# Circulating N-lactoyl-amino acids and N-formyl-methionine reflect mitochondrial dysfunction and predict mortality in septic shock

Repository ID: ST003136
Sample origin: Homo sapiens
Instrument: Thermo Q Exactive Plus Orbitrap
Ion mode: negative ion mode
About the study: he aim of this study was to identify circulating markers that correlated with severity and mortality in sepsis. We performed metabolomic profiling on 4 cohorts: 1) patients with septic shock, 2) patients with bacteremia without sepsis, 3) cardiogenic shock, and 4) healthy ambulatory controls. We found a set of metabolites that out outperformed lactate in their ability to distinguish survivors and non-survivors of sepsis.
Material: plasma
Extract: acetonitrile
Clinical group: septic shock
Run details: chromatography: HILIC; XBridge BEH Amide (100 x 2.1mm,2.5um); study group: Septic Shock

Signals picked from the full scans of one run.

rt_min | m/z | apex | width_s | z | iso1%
2.59 | 341.081 | 1.3e5 | 7 | - | -
2.59 | 358.173 | 1.2e5 | 12 | - | -
2.59 | 235.118 | 1.2e5 | 10 | - | -
2.59 | 508.238 | 1.0e5 | 9 | - | -
2.59 | 653.301 | 1.0e5 | 12 | - | -
2.59 | 117.929 | 9.9e4 | 22 | - | -
2.59 | 287.087 | 9.8e4 | 8 | - | -
2.59 | 268.115 | 8.8e4 | 5 | - | -
2.59 | 356.175 | 8.7e4 | 11 | - | -
2.59 | 482.194 | 8.6e4 | 6 | - | -
2.59 | 527.269 | 8.6e4 | 11 | - | -
2.59 | 233.013 | 8.4e4 | 13 | - | -
2.59 | 375.145 | 8.1e4 | 12 | - | -
2.59 | 334.162 | 7.5e4 | 11 | - | -
2.59 | 241.065 | 7.5e4 | 5 | - | -
2.59 | 218.031 | 7.1e4 | 17 | - | -
2.59 | 271.128 | 6.9e4 | 16 | - | -
2.59 | 297.171 | 6.5e4 | 35 | - | -
2.59 | 489.152 | 6.1e4 | 16 | - | -
2.59 | 345.657 | 5.8e4 | 7 | - | -
2.59 | 141.019 | 5.4e4 | 7 | - | -
2.59 | 491.229 | 5.0e4 | 21 | - | -
2.59 | 347.153 | 4.8e4 | 12 | - | -
2.59 | 317.115 | 4.1e4 | 29 | - | -
2.61 | 391.042 | 6.8e5 | 19 | 1 | 16
2.61 | 331.177 | 5.2e5 | 13 | 1 | 19
2.61 | 330.092 | 4.6e5 | 11 | 1 | 17
2.61 | 335.152 | 3.8e5 | 11 | - | -
2.61 | 600.229 | 3.2e5 | 16 | 1 | 32
2.61 | 317.124 | 2.4e5 | 15 | - | -
2.61 | 673.327 | 2.1e5 | 10 | 1 | 47
2.61 | 295.028 | 1.8e5 | 13 | - | -
2.61 | 717.343 | 1.7e5 | 8 | - | -
2.61 | 342.160 | 1.2e5 | 13 | - | -
2.61 | 173.082 | 1.0e5 | 13 | - | -
2.61 | 112.004 | 9.7e4 | 11 | - | -
2.61 | 694.408 | 9.7e4 | 14 | 1 | 45
2.61 | 166.051 | 9.6e4 | 15 | - | -
2.61 | 358.675 | 9.3e4 | 6 | - | -
2.61 | 295.609 | 9.3e4 | 8 | - | -
2.61 | 450.168 | 9.2e4 | 10 | - | -
2.61 | 199.007 | 8.3e4 | 12 | - | -
2.61 | 444.135 | 8.2e4 | 8 | - | -
2.61 | 383.128 | 8.2e4 | 8 | - | -
2.61 | 504.327 | 7.6e4 | 22 | - | -
2.61 | 415.198 | 7.3e4 | 36 | - | -
2.61 | 636.300 | 6.5e4 | 11 | - | -
2.61 | 423.141 | 6.3e4 | 18 | - | -
2.61 | 193.071 | 5.8e4 | 15 | - | -
2.61 | 429.213 | 5.3e4 | 12 | - | -
2.61 | 167.108 | 5.1e4 | 25 | - | -
2.61 | 215.092 | 5.1e4 | 12 | - | -
2.61 | 200.039 | 4.4e4 | 11 | - | -
2.63 | 411.670 | 5.6e5 | 8 | 2 | 39
2.63 | 202.109 | 5.5e5 | 15 | 1 | 12
2.63 | 246.091 | 4.9e5 | 22 | - | -
2.63 | 203.083 | 4.4e5 | 24 | 1 | 14
2.63 | 103.004 | 4.1e5 | 29 | - | -
2.63 | 279.614 | 3.5e5 | 11 | - | -
2.63 | 559.103 | 2.5e5 | 28 | - | -
2.63 | 467.210 | 2.5e5 | 10 | - | -
2.63 | 655.317 | 2.1e5 | 11 | - | -
2.63 | 116.051 | 2.1e5 | 24 | - | -
2.63 | 451.213 | 1.5e5 | 8 | 2 | 65
2.63 | 591.355 | 1.4e5 | 23 | 1 | 38
2.63 | 342.142 | 1.2e5 | 13 | 2 | 50
2.63 | 133.051 | 1.2e5 | 33 | - | -
2.63 | 529.150 | 1.2e5 | 18 | - | -
2.63 | 283.139 | 8.8e4 | 10 | - | -
2.63 | 225.060 | 7.7e4 | 8 | - | -
2.63 | 427.198 | 7.7e4 | 18 | - | -
2.63 | 493.281 | 7.4e4 | 22 | - | -
2.63 | 509.240 | 7.3e4 | 15 | - | -
2.63 | 247.031 | 7.3e4 | 21 | - | -
2.63 | 507.224 | 6.9e4 | 12 | - | -
2.63 | 589.339 | 6.8e4 | 18 | - | -
2.63 | 580.195 | 6.7e4 | 7 | - | -
2.63 | 734.226 | 6.2e4 | 8 | - | -
2.63 | 265.075 | 5.7e4 | 77 | - | -
2.63 | 495.261 | 5.4e4 | 18 | - | -
2.63 | 505.303 | 5.0e4 | 16 | - | -
2.63 | 392.212 | 4.6e4 | 16 | - | -
2.65 | 513.176 | 6.5e5 | 23 | 1 | 30
2.65 | 281.070 | 5.3e5 | 11 | 1 | 15
2.65 | 117.051 | 2.5e5 | 6 | - | -
2.65 | 201.104 | 2.1e5 | 14 | - | -
2.65 | 413.219 | 1.8e5 | 14 | - | -
2.65 | 345.161 | 1.8e5 | 5 | - | -
2.65 | 499.292 | 1.4e5 | 23 | - | -
2.65 | 441.250 | 1.2e5 | 16 | - | -
2.65 | 92.023 | 1.1e5 | 20 | - | -
2.65 | 333.109 | 1.1e5 | 18 | - | -
2.65 | 539.253 | 1.1e5 | 13 | - | -
2.65 | 97.030 | 1.0e5 | 15 | - | -
2.65 | 333.120 | 9.3e4 | 18 | - | -
2.65 | 225.077 | 8.7e4 | 10 | - | -
2.65 | 627.329 | 7.8e4 | 10 | - | -
2.65 | 577.277 | 7.6e4 | 7 | - | -
2.65 | 161.056 | 6.3e4 | 16 | - | -
2.65 | 561.237 | 6.3e4 | 21 | - | -
2.65 | 143.035 | 4.8e4 | 17 | - | -
2.65 | 656.274 | 4.8e4 | 35 | - | -
2.67 | 337.167 | 9.8e4 | 11 | - | -
2.67 | 117.049 | 7.8e4 | 18 | - | -
2.67 | 105.019 | 6.9e4 | 13 | - | -
2.67 | 287.045 | 4.1e4 | 10 | - | -
2.67 | 429.161 | 4.0e4 | 6 | - | -
2.69 | 345.019 | 4.4e5 | 26 | 1 | 21
2.69 | 355.091 | 4.3e5 | 22 | 1 | 15
2.69 | 219.124 | 1.2e5 | 25 | - | -
2.69 | 358.102 | 1.2e5 | 20 | - | -
2.69 | 213.017 | 1.1e5 | 18 | - | -
2.69 | 329.073 | 1.1e5 | 33 | - | -
2.69 | 243.104 | 1.0e5 | 12 | - | -
2.69 | 323.019 | 6.6e4 | 18 | - | -
2.69 | 371.065 | 5.7e4 | 17 | - | -
2.69 | 462.168 | 5.5e4 | 7 | - | -
2.69 | 781.259 | 5.0e4 | 8 | - | -
2.71 | 210.044 | 5.7e5 | 19 | 1 | 7
2.71 | 269.151 | 3.1e5 | 23 | 1 | 17
2.71 | 308.089 | 3.0e5 | 22 | - | -
2.71 | 209.104 | 7.1e4 | 11 | - | -
2.71 | 219.037 | 6.4e4 | 13 | - | -
2.71 | 118.062 | 5.4e4 | 19 | - | -
2.73 | 71.050 | 2.7e5 | 25 | - | -
2.73 | 213.150 | 6.9e4 | 27 | - | -
2.73 | 117.041 | 5.7e4 | 7 | - | -
2.75 | 165.078 | 7.7e5 | 13 | 1 | 7
2.75 | 117.051 | 3.2e5 | 11 | - | -
2.75 | 99.009 | 1.7e5 | 29 | - | -
2.75 | 250.109 | 1.6e5 | 28 | - | -
2.75 | 137.083 | 9.5e4 | 12 | - | -
2.75 | 136.052 | 6.4e4 | 28 | - | -
2.75 | 263.629 | 5.3e4 | 13 | - | -
2.77 | 197.022 | 8.7e5 | 10 | 1 | 7
2.77 | 224.041 | 1.1e5 | 10 | - | -
2.77 | 212.981 | 6.1e4 | 19 | - | -
2.77 | 300.040 | 4.5e4 | 27 | - | -
2.77 | 467.130 | 3.3e4 | 6 | - | -
2.79 | 161.046 | 8.8e5 | 13 | 1 | 8
2.79 | 407.146 | 3.4e5 | 11 | 1 | 25
2.79 | 200.017 | 3.0e5 | 20 | - | -
2.79 | 435.118 | 2.1e5 | 20 | - | -
2.79 | 503.179 | 2.0e5 | 12 | - | -
2.79 | 140.047 | 1.8e5 | 27 | - | -
2.79 | 205.035 | 1.8e5 | 12 | - | -
2.79 | 227.087 | 1.3e5 | 17 | - | -
2.79 | 184.036 | 1.2e5 | 29 | - | -
2.79 | 329.089 | 1.0e5 | 8 | - | -
2.79 | 425.121 | 7.4e4 | 10 | - | -
2.79 | 90.047 | 6.9e4 | 22 | - | -
2.79 | 295.052 | 6.7e4 | 11 | - | -
2.79 | 305.049 | 6.4e4 | 24 | - | -
2.79 | 516.318 | 4.6e4 | 18 | - | -
2.79 | 303.045 | 4.0e4 | 14 | - | -
2.81 | 328.081 | 2.9e5 | 34 | - | -
2.81 | 293.055 | 2.1e5 | 11 | - | -
2.81 | 257.078 | 1.9e5 | 12 | - | -
2.81 | 99.046 | 1.9e5 | 28 | - | -
2.81 | 252.072 | 1.6e5 | 8 | - | -
2.81 | 204.051 | 1.2e5 | 12 | - | -
2.81 | 207.051 | 9.9e4 | 8 | - | -
2.81 | 320.074 | 9.8e4 | 10 | - | -
2.81 | 165.092 | 9.2e4 | 24 | - | -
2.81 | 117.063 | 7.8e4 | 24 | - | -
2.81 | 363.156 | 5.5e4 | 18 | - | -
2.81 | 502.195 | 5.4e4 | 8 | - | -
2.81 | 514.301 | 4.6e4 | 13 | - | -
2.81 | 77.015 | 4.1e4 | 28 | - | -
2.81 | 127.015 | 4.1e4 | 10 | - | -
2.81 | 118.005 | 3.8e4 | 17 | - | -
2.83 | 249.062 | 4.6e5 | 11 | 1 | 11
2.83 | 134.061 | 4.5e5 | 5 | - | -
2.83 | 345.088 | 3.4e5 | 34 | - | -
2.83 | 117.013 | 3.4e5 | 20 | - | -
2.83 | 279.109 | 3.0e5 | 10 | - | -
2.83 | 87.006 | 2.4e5 | 12 | - | -
2.83 | 118.041 | 1.2e5 | 34 | - | -
2.83 | 157.051 | 1.0e5 | 25 | - | -
2.83 | 106.041 | 8.1e4 | 29 | - | -
2.83 | 235.119 | 6.4e4 | 17 | - | -
2.83 | 155.072 | 5.3e4 | 30 | - | -
2.83 | 104.026 | 4.4e4 | 29 | - | -
2.83 | 560.105 | 4.4e4 | 12 | - | -
2.83 | 125.036 | 4.0e4 | 19 | - | -
2.83 | 528.089 | 3.6e4 | 11 | - | -
2.83 | 844.607 | 3.4e4 | 18 | - | -
2.83 | 126.020 | 3.4e4 | 16 | - | -
2.85 | 143.108 | 6.9e5 | 23 | 1 | 10
2.85 | 169.012 | 2.9e5 | 28 | - | -
2.85 | 125.024 | 2.0e5 | 23 | - | -
2.85 | 340.104 | 1.3e5 | 8 | - | -
2.85 | 117.015 | 1.3e5 | 8 | - | -
2.85 | 117.069 | 9.0e4 | 16 | - | -
2.85 | 86.983 | 8.9e4 | 10 | - | -
2.85 | 293.084 | 7.0e4 | 13 | - | -
2.85 | 87.000 | 6.8e4 | 22 | - | -
2.85 | 117.064 | 6.3e4 | 23 | - | -
2.85 | 135.020 | 4.1e4 | 22 | - | -
2.85 | 292.071 | 4.1e4 | 10 | - | -
2.85 | 151.997 | 4.0e4 | 17 | - | -
2.87 | 197.007 | 5.6e5 | 22 | - | -
2.87 | 302.042 | 4.5e5 | 19 | - | -
2.87 | 117.060 | 4.0e5 | 24 | 1 | 9
2.87 | 117.052 | 3.5e5 | 13 | - | -
2.87 | 117.097 | 3.1e5 | 18 | - | -
2.87 | 87.036 | 2.2e5 | 16 | - | -
2.87 | 227.054 | 2.0e5 | 19 | - | -
2.87 | 330.071 | 1.9e5 | 18 | 1 | 23
2.87 | 117.042 | 9.7e4 | 16 | - | -
2.87 | 178.129 | 8.3e4 | 8 | - | -
2.87 | 117.073 | 7.3e4 | 19 | - | -
2.87 | 293.621 | 7.3e4 | 21 | - | -
2.87 | 370.637 | 4.8e4 | 19 | - | -
2.87 | 349.243 | 4.0e4 | 17 | - | -
2.87 | 109.029 | 3.8e4 | 26 | - | -
2.87 | 817.579 | 3.1e4 | 17 | - | -
2.89 | 424.152 | 4.6e5 | 13 | 1 | 28
2.89 | 303.052 | 1.8e5 | 22 | - | -
2.89 | 446.134 | 1.1e5 | 14 | - | -
2.89 | 357.110 | 7.3e4 | 21 | - | -
2.89 | 277.033 | 6.9e4 | 22 | - | -
2.89 | 385.139 | 4.9e4 | 18 | - | -
2.89 | 191.108 | 4.6e4 | 29 | - | -
2.89 | 281.089 | 4.4e4 | 16 | - | -
2.91 | 140.035 | 7.1e4 | 16 | - | -
2.91 | 412.217 | 5.5e4 | 16 | - | -
2.91 | 218.989 | 5.3e4 | 27 | - | -
2.91 | 230.064 | 5.0e4 | 13 | - | -
2.91 | 330.110 | 4.4e4 | 8 | - | -
2.91 | 230.078 | 4.1e4 | 28 | - | -
2.91 | 122.037 | 4.0e4 | 17 | - | -
2.91 | 124.040 | 3.7e4 | 7 | - | -
2.93 | 413.136 | 8.3e5 | 20 | 1 | 23
2.93 | 217.089 | 2.4e5 | 11 | - | -
2.93 | 216.093 | 5.6e4 | 10 | - | -
2.93 | 436.121 | 5.3e4 | 17 | - | -
2.93 | 113.061 | 4.7e4 | 24 | - | -
2.93 | 266.961 | 4.1e4 | 18 | - | -
2.95 | 514.127 | 2.3e5 | 11 | 1 | 30
2.95 | 84.009 | 1.9e5 | 31 | - | -
2.95 | 288.049 | 1.1e5 | 17 | - | -
2.95 | 117.070 | 8.2e4 | 19 | - | -
2.95 | 166.087 | 7.6e4 | 12 | - | -
2.95 | 267.068 | 6.2e4 | 13 | - | -
2.95 | 228.082 | 5.8e4 | 12 | - | -
2.95 | 527.190 | 5.7e4 | 7 | - | -
2.95 | 174.023 | 4.5e4 | 25 | - | -
2.95 | 111.009 | 3.9e4 | 18 | - | -
2.95 | 102.020 | 3.9e4 | 27 | - | -
2.95 | 493.096 | 3.9e4 | 5 | - | -
2.95 | 142.992 | 3.8e4 | 17 | - | -
2.97 | 151.061 | 4.6e5 | 11 | - | -
2.97 | 93.010 | 1.9e5 | 157 | - | -
2.97 | 199.059 | 1.7e5 | 22 | - | -
2.97 | 284.089 | 1.3e5 | 11 | - | -
2.97 | 172.022 | 8.6e4 | 28 | - | -
2.97 | 157.051 | 6.5e4 | 12 | - | -
2.97 | 87.020 | 4.9e4 | 19 | - | -
2.97 | 221.999 | 4.2e4 | 20 | - | -
2.97 | 173.082 | 3.4e4 | 11 | - | -
2.99 | 117.099 | 2.0e5 | 18 | - | -
2.99 | 117.014 | 2.0e5 | 6 | - | -
2.99 | 86.982 | 1.1e5 | 6 | - | -
2.99 | 178.132 | 6.8e4 | 11 | - | -
2.99 | 245.223 | 6.5e4 | 13 | - | -
2.99 | 515.078 | 5.7e4 | 10 | - | -
2.99 | 79.957 | 4.7e4 | 21 | - | -
2.99 | 91.040 | 4.5e4 | 6 | - | -
2.99 | 447.085 | 3.6e4 | 6 | - | -
2.99 | 127.015 | 3.2e4 | 13 | - | -
3.01 | 370.135 | 1.3e5 | 18 | - | -
3.01 | 427.151 | 1.2e5 | 9 | - | -
3.01 | 449.133 | 7.8e4 | 9 | - | -
3.01 | 341.111 | 7.0e4 | 10 | - | -
3.01 | 436.069 | 5.8e4 | 12 | - | -
3.01 | 167.108 | 4.1e4 | 6 | - | -
3.01 | 334.646 | 3.7e4 | 10 | - | -
3.03 | 91.030 | 2.4e5 | 97 | - | -
3.03 | 127.001 | 1.6e5 | 31 | - | -
3.03 | 346.093 | 1.4e5 | 21 | - | -
3.03 | 331.022 | 8.5e4 | 13 | - | -
3.03 | 149.047 | 8.4e4 | 10 | - | -
3.03 | 252.013 | 7.5e4 | 19 | - | -
3.03 | 335.078 | 7.4e4 | 23 | - | -
3.03 | 277.976 | 6.9e4 | 17 | - | -
3.03 | 86.970 | 6.3e4 | 29 | - | -
3.03 | 222.092 | 4.2e4 | 11 | - | -
3.03 | 268.026 | 4.2e4 | 10 | - | -
3.03 | 328.048 | 3.9e4 | 7 | - | -
3.05 | 134.047 | 1.1e5 | 25 | - | -
3.05 | 249.038 | 9.2e4 | 12 | - | -
3.05 | 360.109 | 6.1e4 | 11 | - | -
3.05 | 189.017 | 5.5e4 | 12 | - | -
3.05 | 190.994 | 5.1e4 | 10 | - | -
3.05 | 379.091 | 5.0e4 | 11 | - | -
3.05 | 352.155 | 4.0e4 | 7 | - | -
3.05 | 357.060 | 3.6e4 | 9 | - | -
3.05 | 167.029 | 3.5e4 | 9 | - | -
3.07 | 159.103 | 1.9e5 | 19 | - | -
3.07 | 200.033 | 1.8e5 | 10 | - | -
3.07 | 99.007 | 9.2e4 | 11 | - | -
3.07 | 263.029 | 8.6e4 | 7 | - | -
3.07 | 181.073 | 8.4e4 | 15 | - | -
3.07 | 260.054 | 6.6e4 | 10 | - | -
3.07 | 368.076 | 5.6e4 | 10 | - | -
3.07 | 263.054 | 5.6e4 | 6 | - | -
3.07 | 266.029 | 5.5e4 | 7 | - | -
3.07 | 76.970 | 5.3e4 | 18 | - | -
3.07 | 203.033 | 5.1e4 | 7 | - | -
3.07 | 371.075 | 4.3e4 | 7 | - | -
3.07 | 382.091 | 4.1e4 | 5 | - | -
3.09 | 135.012 | 2.3e5 | 10 | - | -
3.09 | 124.002 | 1.9e5 | 28 | - | -
3.09 | 146.966 | 7.4e4 | 6 | - | -
3.09 | 105.038 | 3.3e4 | 7 | - | -
3.11 | 236.010 | 2.2e5 | 5 | - | -
3.11 | 306.058 | 2.2e5 | 8 | - | -
3.11 | 422.121 | 1.1e5 | 5 | - | -
3.11 | 238.007 | 7.3e4 | 4 | - | -
3.11 | 144.967 | 5.2e4 | 25 | - | -
3.11 | 94.030 | 3.2e4 | 10 | - | -
3.13 | 224.994 | 2.5e5 | 5 | - | -
3.13 | 239.010 | 2.3e5 | 5 | - | -
3.13 | 119.947 | 1.1e5 | 5 | - | -
3.13 | 226.991 | 8.4e4 | 4 | - | -
3.13 | 304.003 | 7.5e4 | 8 | - | -
3.15 | 411.105 | 3.1e5 | 7 | 1 | 24
3.15 | 282.048 | 2.8e5 | 8 | - | -
3.15 | 135.067 | 8.7e4 | 6 | - | -
3.15 | 489.164 | 8.2e4 | 5 | - | -
3.15 | 273.993 | 6.8e4 | 5 | - | -
3.17 | 288.923 | 6.0e5 | 7 | - | -
3.17 | 286.926 | 5.9e5 | 7 | - | -
3.17 | 250.949 | 2.8e5 | 6 | - | -
3.17 | 220.065 | 2.7e5 | 8 | - | -
3.17 | 154.881 | 2.4e5 | 11 | - | -
3.17 | 273.171 | 1.6e5 | 11 | - | -
3.17 | 317.066 | 1.3e5 | 7 | - | -
3.17 | 201.027 | 1.3e5 | 16 | - | -
3.17 | 186.056 | 1.3e5 | 12 | - | -
3.17 | 195.088 | 1.1e5 | 12 | - | -
3.17 | 202.072 | 1.0e5 | 8 | - | -
3.17 | 349.093 | 9.2e4 | 12 | - | -
3.17 | 382.260 | 8.4e4 | 7 | - | -
3.17 | 115.015 | 7.9e4 | 15 | - | -
3.17 | 303.084 | 7.2e4 | 8 | - | -
3.17 | 158.021 | 7.1e4 | 15 | - | -
3.17 | 142.066 | 6.8e4 | 11 | - | -
3.17 | 211.098 | 6.5e4 | 7 | - | -
3.17 | 267.135 | 6.5e4 | 13 | - | -
3.19 | 152.884 | 7.5e5 | 11 | - | -
3.19 | 150.887 | 7.5e5 | 9 | - | -
3.19 | 111.020 | 6.8e5 | 9 | - | -
3.19 | 281.070 | 5.9e5 | 9 | 1 | 12
3.19 | 328.162 | 5.1e5 | 11 | 2 | 35
3.19 | 262.621 | 4.6e5 | 15 | 2 | 27
3.19 | 173.005 | 4.0e5 | 11 | - | -
3.19 | 475.292 | 3.8e5 | 7 | 1 | 25
3.19 | 581.241 | 3.1e5 | 12 | 1 | 38
3.19 | 763.320 | 2.5e5 | 9 | 1 | 41
3.19 | 757.273 | 2.4e5 | 29 | 1 | 52
3.19 | 92.026 | 2.2e5 | 9 | - | -
3.19 | 299.046 | 2.2e5 | 15 | - | -
3.19 | 290.920 | 2.2e5 | 7 | - | -
3.19 | 425.121 | 2.1e5 | 7 | - | -
3.19 | 361.151 | 2.0e5 | 9 | - | -
3.19 | 123.045 | 1.9e5 | 9 | - | -
3.19 | 110.025 | 1.9e5 | 8 | - | -
3.19 | 347.095 | 1.8e5 | 12 | - | -
3.19 | 294.994 | 1.8e5 | 9 | - | -
3.19 | 277.083 | 1.5e5 | 13 | - | -
3.19 | 217.050 | 1.5e5 | 7 | - | -
3.19 | 516.318 | 1.3e5 | 6 | - | -
3.19 | 252.946 | 1.3e5 | 6 | - | -
3.19 | 463.234 | 1.3e5 | 15 | - | -
3.19 | 136.028 | 1.2e5 | 7 | - | -
3.19 | 607.349 | 1.1e5 | 13 | - | -
3.19 | 391.175 | 1.1e5 | 8 | - | -
3.19 | 501.226 | 9.6e4 | 11 | - | -
3.19 | 282.778 | 8.9e4 | 13 | - | -
3.19 | 282.034 | 8.7e4 | 10 | - | -
3.19 | 277.095 | 8.5e4 | 32 | - | -
3.19 | 281.108 | 8.5e4 | 29 | - | -
3.19 | 257.044 | 8.0e4 | 11 | - | -
3.19 | 309.102 | 7.8e4 | 13 | - | -
3.19 | 594.374 | 7.8e4 | 18 | - | -
3.19 | 135.971 | 7.7e4 | 18 | - | -
3.19 | 262.060 | 7.5e4 | 9 | - | -
3.19 | 152.035 | 6.9e4 | 6 | - | -
3.19 | 297.118 | 6.4e4 | 18 | - | -
3.19 | 149.987 | 6.2e4 | 11 | - | -
3.19 | 194.906 | 5.7e4 | 43 | - | -
3.21 | 178.043 | 4.6e5 | 7 | - | -
3.21 | 465.250 | 4.3e5 | 14 | - | -
3.21 | 528.090 | 3.1e5 | 11 | 1 | 33
3.21 | 177.971 | 3.0e5 | 8 | - | -
3.21 | 280.037 | 2.4e5 | 8 | - | -
3.21 | 281.176 | 2.2e5 | 13 | - | -
3.21 | 476.183 | 2.1e5 | 11 | - | -
